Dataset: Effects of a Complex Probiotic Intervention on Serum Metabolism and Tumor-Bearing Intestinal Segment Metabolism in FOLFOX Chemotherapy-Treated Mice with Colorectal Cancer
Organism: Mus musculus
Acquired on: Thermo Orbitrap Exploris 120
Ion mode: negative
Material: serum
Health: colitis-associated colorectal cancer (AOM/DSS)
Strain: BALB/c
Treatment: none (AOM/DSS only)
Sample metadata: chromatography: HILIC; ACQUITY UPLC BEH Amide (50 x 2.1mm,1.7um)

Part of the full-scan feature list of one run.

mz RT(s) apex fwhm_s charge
169.834 131 9.0e4 10 -
216.880 131 8.1e4 14 -
255.821 131 7.5e4 10 -
230.996 131 6.4e4 6 -
311.185 131 5.4e4 5 -
305.054 131 5.4e4 4 -
271.227 131 4.5e4 9 -
570.339 132 1.7e6 4 1
189.040 132 9.3e5 3 -
287.057 132 3.7e5 3 -
573.314 132 1.8e5 4 -
243.898 132 1.7e5 15 -
211.946 132 1.2e5 17 -
287.185 132 1.2e5 2 -
521.237 132 1.1e5 2 -
596.355 132 8.3e4 4 -
144.045 132 7.2e4 12 -
237.185 132 4.7e4 5 -
199.133 132 4.7e4 5 -
865.573 132 4.7e4 8 -
218.876 132 4.1e4 12 -
188.035 132 3.8e4 3 -
158.939 132 3.4e4 6 -
160.061 132 2.4e4 4 -
161.913 132 2.4e4 4 -
496.303 132 8.9e5 3 1
255.159 132 4.3e5 4 1
257.175 132 2.5e5 4 -
165.837 132 1.5e5 18 -
277.110 132 1.4e5 4 -
415.196 132 9.8e4 3 -
231.067 132 6.2e4 8 -
144.866 132 3.3e4 9 -
556.324 133 2.4e5 3 -
246.991 133 2.4e5 3 -
302.054 133 1.5e5 3 -
163.840 133 1.4e5 16 -
100.022 133 9.1e4 4 -
232.997 133 6.0e4 5 -
279.126 133 5.9e4 3 -
157.011 133 5.2e4 3 -
604.287 133 3.9e4 11 -
186.863 133 3.3e4 10 -
393.083 133 2.6e4 3 -
202.987 134 2.0e5 7 1
165.076 134 8.2e4 4 -
144.012 134 8.0e4 4 -
187.009 134 6.4e4 5 -
564.329 134 5.1e4 3 -
142.975 134 4.9e4 6 -
171.831 134 4.6e4 12 -
161.026 134 2.5e4 3 -
194.853 134 2.5e4 10 -
215.072 134 8.8e5 2 -
127.001 134 1.7e5 7 -
201.063 134 1.2e5 2 -
540.329 134 1.2e5 5 1
263.094 134 7.6e4 3 -
284.124 134 6.6e4 4 -
171.946 134 6.5e4 7 -
167.836 134 5.3e4 6 -
207.050 134 3.3e4 6 -
219.875 134 2.2e4 5 -
802.557 135 1.1e5 4 1
188.971 135 8.0e4 4 -
830.588 135 7.7e4 4 -
285.170 135 7.1e4 4 -
826.558 135 5.4e4 2 -
804.572 135 4.9e4 3 -
278.054 135 3.3e4 3 -
172.994 135 2.2e4 3 -
151.948 135 2.0e4 10 -
669.084 135 1.9e4 3 -
306.057 136 1.7e6 4 1
269.066 136 7.3e5 3 1
328.039 136 6.8e5 4 1
242.077 136 5.5e5 4 1
153.030 136 1.7e5 4 -
344.013 136 1.6e5 4 -
253.144 136 1.6e5 4 1
188.092 136 1.5e5 3 -
301.020 136 1.5e5 4 -
487.131 136 1.2e5 3 -
183.041 136 1.1e5 4 -
350.064 136 1.1e5 3 -
158.118 136 1.0e5 4 -
367.083 136 9.1e4 2 -
395.099 136 8.1e4 3 -
332.061 136 7.0e4 2 -
265.043 136 5.2e4 4 -
316.994 136 5.0e4 4 -
244.059 136 4.7e4 3 -
287.068 136 4.5e4 3 -
229.144 136 4.5e4 3 -
355.075 136 4.4e4 3 -
122.975 136 3.8e4 11 -
401.972 136 3.7e4 3 -
225.185 136 3.6e4 11 -
302.098 136 3.1e4 3 -
157.086 136 3.0e4 9 -
163.014 136 2.8e4 13 -
188.860 136 2.3e4 7 -
135.971 136 2.2e4 21 -
209.154 136 2.0e4 4 -
209.948 137 6.9e5 18 1
190.858 137 1.8e5 13 -
249.185 137 4.1e4 7 -
325.064 137 4.1e4 3 -
158.020 137 2.2e4 10 -
846.617 137 2.0e4 5 -
192.855 137 1.1e5 11 -
217.877 137 7.6e4 5 -
567.316 137 4.9e4 3 -
393.264 137 3.8e4 5 -
265.074 137 2.4e4 29 -
159.029 138 2.6e4 6 -
159.064 138 2.0e4 5 -
271.191 139 1.3e5 9 1
263.165 139 5.2e4 5 -
309.170 139 3.2e4 7 -
133.050 139 2.8e4 5 -
308.000 139 2.2e4 18 -
307.154 140 1.2e5 5 -
216.981 140 1.1e5 5 -
843.657 140 1.0e5 2 -
245.092 140 7.3e4 17 -
248.092 140 5.8e4 23 -
194.045 140 3.0e4 5 -
151.040 140 2.0e4 8 -
230.996 140 1.4e6 3 1
211.108 140 1.2e5 11 -
277.073 140 9.1e4 6 -
252.978 140 5.9e4 4 -
353.929 140 4.8e4 3 -
337.955 140 3.9e4 3 -
268.952 140 3.9e4 3 -
357.135 140 2.8e4 5 -
274.104 140 2.7e4 7 -
276.077 140 2.5e4 5 -
175.035 140 2.3e4 10 -
182.003 140 2.2e4 5 -
488.090 140 2.1e4 8 -
267.159 141 1.0e5 6 1
205.028 141 3.4e4 16 -
269.175 142 3.5e5 5 1
686.329 142 1.9e5 3 1
223.170 142 6.5e4 5 -
662.329 143 2.5e5 3 1
642.361 143 1.2e5 3 1
244.896 143 4.6e4 11 -
325.201 143 3.1e4 10 -
89.028 143 2.3e4 11 -
323.185 143 2.0e4 4 -
141.016 144 1.4e6 5 -
257.175 144 3.1e5 6 1
640.344 144 7.0e4 3 -
219.875 144 2.0e4 9 -
186.077 144 1.9e4 5 -
283.077 144 6.4e5 6 1
215.032 144 2.2e5 12 1
256.058 144 2.1e5 6 -
258.055 144 6.9e4 9 -
295.154 144 6.0e4 5 -
364.212 144 4.7e4 3 -
316.953 144 2.9e4 4 -
188.082 145 8.3e5 4 1
386.200 145 2.0e5 3 -
638.329 145 1.6e5 4 1
614.329 145 1.2e5 3 -
251.078 145 9.1e4 4 -
213.882 145 2.9e4 22 -
220.082 145 2.4e4 9 -
101.060 145 2.3e4 24 -
225.795 145 2.1e4 17 -
172.064 145 2.1e4 3 -
242.051 146 1.6e5 9 -
285.093 146 9.7e4 4 -
273.090 146 4.2e4 3 -
258.074 146 3.6e4 4 -
175.097 146 1.9e4 4 -
643.287 147 2.8e5 2 -
666.289 147 7.4e4 4 -
236.078 147 6.9e4 4 -
261.087 147 5.5e4 3 -
222.098 147 3.1e4 3 -
525.033 147 2.9e4 3 -
144.103 147 2.1e4 5 -
299.073 147 1.9e4 5 -
141.016 147 1.6e6 6 -
130.051 147 4.0e5 4 -
384.184 147 2.0e5 4 1
253.092 147 1.9e5 4 -
704.265 147 1.5e5 3 -
622.303 147 1.5e5 3 -
193.071 147 1.1e5 4 -
255.159 147 1.1e5 8 1
136.863 147 6.9e4 35 -
206.049 147 5.9e4 3 -
117.055 147 5.3e4 5 -
148.970 147 3.7e4 31 -
211.170 147 2.2e4 7 -
537.233 148 1.0e5 3 -
336.071 148 6.2e4 3 -
202.108 148 4.8e4 3 -
229.048 148 3.8e4 3 -
188.861 148 1.9e4 8 -
208.985 148 1.8e4 6 -
171.885 149 1.8e4 9 -
595.287 150 9.3e5 3 1
165.837 150 1.9e5 7 -
163.840 150 1.8e5 5 -
182.929 150 1.2e5 2 -
261.007 150 5.6e4 5 -
647.318 150 1.3e5 5 -
643.287 151 1.3e6 3 1
382.168 151 6.8e4 2 -
359.150 151 5.6e4 4 -
299.185 151 4.9e4 3 -
237.097 151 2.9e4 3 -
151.039 151 1.9e4 5 -
197.807 152 7.9e5 4 -
109.040 152 5.7e5 4 1
195.810 152 5.6e5 4 -
701.290 152 5.4e5 3 -
704.264 152 3.9e5 3 -
199.804 152 3.4e5 4 -
112.985 152 3.4e5 4 -
720.238 152 2.5e5 3 -
102.038 152 2.4e5 11 -
73.029 152 2.3e5 3 -
194.905 152 2.2e5 4 -
327.217 152 2.1e5 4 1
165.005 152 2.1e5 4 -
134.865 152 2.0e5 27 -
139.026 152 2.0e5 4 -
255.821 152 1.9e5 3 -
140.010 152 1.9e5 3 -
257.818 152 1.8e5 4 -
254.014 152 1.7e5 34 1
314.064 152 1.7e5 12 -
96.020 152 1.6e5 3 -
267.993 152 1.5e5 4 -
204.030 152 1.2e5 6 -
184.012 152 1.0e5 4 -
212.023 152 1.0e5 3 -
170.833 152 1.0e5 13 -
229.064 152 8.7e4 3 -
97.004 152 8.6e4 3 -
95.025 152 8.2e4 12 -
169.833 152 7.7e4 4 -
253.144 152 7.0e4 4 -
168.836 152 6.6e4 4 -
300.951 152 6.5e4 4 -
316.061 152 6.5e4 6 -
127.897 152 6.2e4 13 -
167.836 152 5.7e4 3 -
157.036 152 5.7e4 6 -
145.014 152 5.5e4 13 -
160.040 152 5.4e4 6 -
356.170 152 5.2e4 6 -
172.830 152 5.2e4 14 -
187.860 152 5.2e4 3 -
158.938 152 5.1e4 4 -
404.993 152 5.0e4 3 -
389.020 152 5.0e4 4 -
219.845 152 4.8e4 5 -
260.077 152 4.7e4 4 -
158.020 152 4.2e4 4 -
200.042 152 4.2e4 7 -
171.831 152 4.0e4 5 -
236.952 152 3.7e4 4 -
341.109 152 3.7e4 13 -
283.967 152 3.6e4 4 -
102.031 152 3.5e4 12 -
138.987 152 2.9e4 32 -
92.034 152 2.8e4 8 -
126.905 152 2.8e4 5 -
341.004 152 2.8e4 3 -
111.000 152 2.6e4 5 -
157.994 152 2.4e4 24 -
213.185 152 2.3e4 32 -
99.021 152 2.2e4 4 -
220.031 152 2.1e4 7 -
185.154 152 2.0e4 19 -
143.915 152 2.0e4 4 -
240.046 152 2.0e4 17 -
126.056 152 1.9e4 15 -
209.154 152 1.9e4 4 -
358.168 153 3.6e5 4 1
598.305 153 2.3e5 4 -
297.170 153 5.7e4 3 -
193.025 153 2.9e4 7 -
368.944 153 2.8e4 4 -
437.290 153 2.7e4 7 -
389.105 153 2.3e4 16 -
264.021 153 2.1e4 4 -
161.913 153 2.0e4 17 -
212.834 153 1.9e4 14 -
173.026 153 1.8e5 4 -
215.082 153 7.9e4 4 -
159.010 153 5.2e4 4 -
172.029 153 4.2e4 4 -
105.989 154 2.0e4 19 -
316.087 155 5.1e5 4 1
571.287 155 4.6e5 3 1
289.069 155 1.4e5 4 -
253.092 155 1.1e5 4 -
243.159 155 1.1e5 5 -
313.113 155 1.1e5 4 -
291.066 155 4.5e4 3 -
87.045 155 4.1e4 9 -
322.060 155 1.3e5 5 -
299.082 155 1.0e5 3 -
342.086 155 6.9e4 9 -
330.030 155 5.3e4 13 -
404.062 155 5.3e4 3 -
262.047 155 5.0e4 4 -
146.045 155 4.8e4 3 -
160.061 156 6.8e5 3 1
119.034 156 6.4e5 3 -
152.995 156 2.5e5 3 -
249.048 156 2.2e5 4 -
356.152 156 1.5e5 3 -
246.074 156 1.5e5 5 -
286.002 156 1.0e5 3 -
216.087 156 3.6e4 6 -
309.057 156 3.4e4 8 -
222.134 157 1.4e6 3 1
283.077 157 1.2e6 4 1
228.083 157 4.7e5 3 -
256.058 157 2.0e5 4 1
158.082 157 1.8e5 3 -
369.177 157 1.6e5 3 -
288.059 157 1.5e5 3 -
75.008 157 1.5e5 9 -
191.019 157 1.0e5 7 -
197.092 157 8.3e4 15 -
330.166 157 7.2e4 3 -
385.160 157 7.0e4 3 -
229.007 157 5.4e4 11 -
244.082 157 4.3e4 9 -
327.191 157 4.2e4 3 -
300.066 157 3.3e4 9 -
156.066 157 2.7e4 10 -
455.219 157 2.5e4 9 -
279.046 157 2.3e4 14 -
103.956 157 2.3e4 16 -
104.043 157 2.3e4 11 -
402.161 157 2.2e4 3 -
199.010 157 2.0e4 9 -
295.263 157 1.9e4 15 -
98.024 158 1.2e6 10 1
152.995 158 1.0e6 3 -
252.062 158 4.1e5 7 1
109.040 158 3.7e5 8 -
307.083 158 2.9e5 5 1
288.075 158 2.4e5 4 1
212.090 158 2.0e5 3 -
383.145 158 1.6e5 3 -
272.098 158 1.1e5 4 -
214.108 158 1.1e5 7 -
215.108 158 9.4e4 4 -
232.064 158 8.5e4 6 -
225.064 158 8.4e4 4 -
228.063 158 7.8e4 4 -
241.038 158 7.3e4 3 -
293.207 158 6.9e4 3 -
304.033 158 6.7e4 4 -
237.972 158 6.6e4 3 -
208.028 158 6.4e4 6 -
301.058 158 6.0e4 3 -
131.084 158 6.0e4 4 -
261.040 158 5.7e4 3 -
382.115 158 5.1e4 5 -
323.040 158 5.1e4 3 -
234.998 158 4.8e4 3 -
379.067 158 4.6e4 3 -
217.061 158 4.5e4 5 -
361.070 158 4.4e4 4 -
255.246 158 4.1e4 25 -
306.048 158 4.1e4 3 -
215.064 158 3.6e4 6 -
174.076 158 3.6e4 3 -
154.062 158 3.4e4 4 -
159.056 158 3.4e4 13 -
291.050 158 3.3e4 5 -
408.131 158 3.2e4 3 -
352.212 158 3.0e4 15 -
183.077 158 3.0e4 9 -
158.045 158 2.9e4 5 -
173.047 158 2.9e4 5 -
455.084 158 2.7e4 3 -
161.009 158 2.3e4 8 -
207.004 158 1.9e4 27 -
366.108 158 1.7e6 4 -
189.066 158 9.0e5 6 1
344.134 158 7.5e5 5 1
310.150 158 2.0e5 4 -
159.040 158 1.8e5 7 -
333.058 158 1.1e5 3 -
